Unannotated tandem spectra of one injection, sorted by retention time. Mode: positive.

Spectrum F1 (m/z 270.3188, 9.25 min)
{"data": [[81.070, 0.03], [90.054, 0.05], [99.116, 0.05], [127.110, 0.03], [270.317, 1.00]]}

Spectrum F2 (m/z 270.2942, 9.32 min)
{"data": [[81.055, 0.73], [85.101, 0.76], [129.149, 0.65], [140.110, 0.62], [151.147, 0.54], [161.023, 0.54], [164.153, 1.00], [183.176, 0.70], [191.032, 0.68]]}

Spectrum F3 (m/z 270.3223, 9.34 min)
{"data": [[83.084, 0.74], [95.089, 0.71], [110.105, 0.88], [149.129, 0.71], [226.145, 0.85], [230.139, 1.00], [251.239, 0.65], [252.059, 0.82]]}

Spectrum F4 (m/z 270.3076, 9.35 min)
{"data": [[100.075, 1.00], [110.975, 0.55], [111.082, 0.61], [176.150, 0.66], [207.130, 0.61], [252.212, 1.00], [268.237, 0.82]]}

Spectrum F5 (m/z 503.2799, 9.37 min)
{"data": [[98.987, 0.08], [117.091, 0.08], [135.120, 0.06], [241.106, 0.06], [311.302, 0.09], [343.167, 0.05], [385.259, 0.07], [390.336, 0.06], [399.252, 0.07], [402.340, 0.05], [458.274, 0.07], [459.815, 0.08], [488.423, 0.05], [498.961, 0.04], [501.331, 0.16], [501.535, 0.08], [503.285, 1.00]]}

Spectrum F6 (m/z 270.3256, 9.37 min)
{"data": [[85.102, 1.00], [123.079, 0.46], [125.140, 0.49], [253.150, 0.39], [268.232, 0.67]]}

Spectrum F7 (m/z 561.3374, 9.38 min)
{"data": [[81.063, 0.07], [124.086, 0.22], [210.103, 0.09], [227.195, 0.08], [234.181, 0.08], [242.281, 0.06], [281.299, 0.13], [282.281, 0.45], [283.256, 0.06], [283.274, 0.09], [310.310, 0.45], [311.304, 0.06], [313.020, 0.10], [324.333, 0.13], [349.355, 0.06], [360.221, 0.09], [390.224, 0.06], [416.234, 0.07], [457.273, 0.12], [472.331, 0.08], [515.325, 0.16], [516.331, 0.16], [517.316, 0.11], [557.345, 0.11], [558.504, 0.07], [559.073, 0.07], [559.379, 1.00], [559.491, 0.11]]}

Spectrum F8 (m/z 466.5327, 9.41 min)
{"data": [[89.059, 0.07], [98.986, 0.07], [187.118, 0.08], [203.181, 0.07], [212.156, 0.06], [226.033, 0.07], [227.194, 0.10], [228.206, 0.12], [245.192, 0.08], [267.149, 0.10], [299.054, 0.05], [359.313, 0.09], [377.347, 0.12], [422.023, 0.07], [433.082, 0.09], [445.190, 0.06], [448.373, 0.06], [463.290, 0.06], [464.381, 0.10], [466.536, 1.00]]}

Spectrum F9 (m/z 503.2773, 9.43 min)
{"data": [[233.174, 0.04], [305.135, 0.05], [308.264, 0.05], [311.294, 0.05], [314.257, 0.04], [315.027, 0.09], [357.194, 0.04], [385.354, 0.04], [399.245, 0.05], [407.350, 0.04], [458.275, 0.05], [465.340, 0.11], [500.448, 0.05], [501.345, 0.17], [501.386, 0.05], [503.284, 1.00]]}

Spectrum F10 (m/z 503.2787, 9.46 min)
{"data": [[98.984, 0.06], [163.146, 0.04], [275.112, 0.05], [293.249, 0.06], [303.173, 0.09], [309.271, 0.13], [311.299, 0.08], [332.859, 0.07], [334.854, 0.04], [385.262, 0.11], [457.266, 0.06], [458.265, 0.06], [497.915, 0.04], [501.288, 0.04], [501.352, 0.06], [501.401, 0.18], [503.278, 1.00]]}

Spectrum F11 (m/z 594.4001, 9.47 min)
{"data": [[87.045, 0.31], [133.081, 0.12], [143.086, 0.07], [163.078, 0.07], [173.117, 0.09], [175.129, 0.14], [225.041, 0.07], [227.196, 0.19], [240.982, 0.08], [259.113, 0.06], [281.899, 0.16], [283.268, 0.10], [291.217, 0.07], [310.311, 0.36], [310.364, 0.08], [311.301, 0.32], [353.217, 0.06], [355.055, 0.07], [395.344, 0.07], [543.616, 0.10], [553.438, 0.06], [569.170, 0.06], [577.578, 0.09], [590.318, 0.06], [591.278, 0.07], [591.374, 0.15], [592.225, 0.08], [594.404, 1.00]]}

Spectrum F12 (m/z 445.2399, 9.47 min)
{"data": [[99.920, 0.06], [158.110, 0.06], [163.150, 0.07], [233.177, 0.08], [238.056, 0.08], [251.045, 0.06], [275.284, 0.09], [317.246, 0.07], [340.363, 0.05], [355.310, 0.06], [357.026, 0.07], [393.324, 0.06], [399.202, 0.09], [399.246, 0.15], [404.911, 0.09], [425.361, 0.06], [432.081, 0.06], [442.436, 0.13], [443.300, 0.40], [443.333, 0.41], [443.455, 0.11], [445.243, 1.00]]}

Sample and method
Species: Homo sapiens
Acquired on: maXis impact HD
Method: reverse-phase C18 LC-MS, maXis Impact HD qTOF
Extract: 90% ethanol-water
Material: stool (fecal swab)
Study: American Gut Phase 1 - Metabolomics
Keywords: human, stool, fecal, metabolome
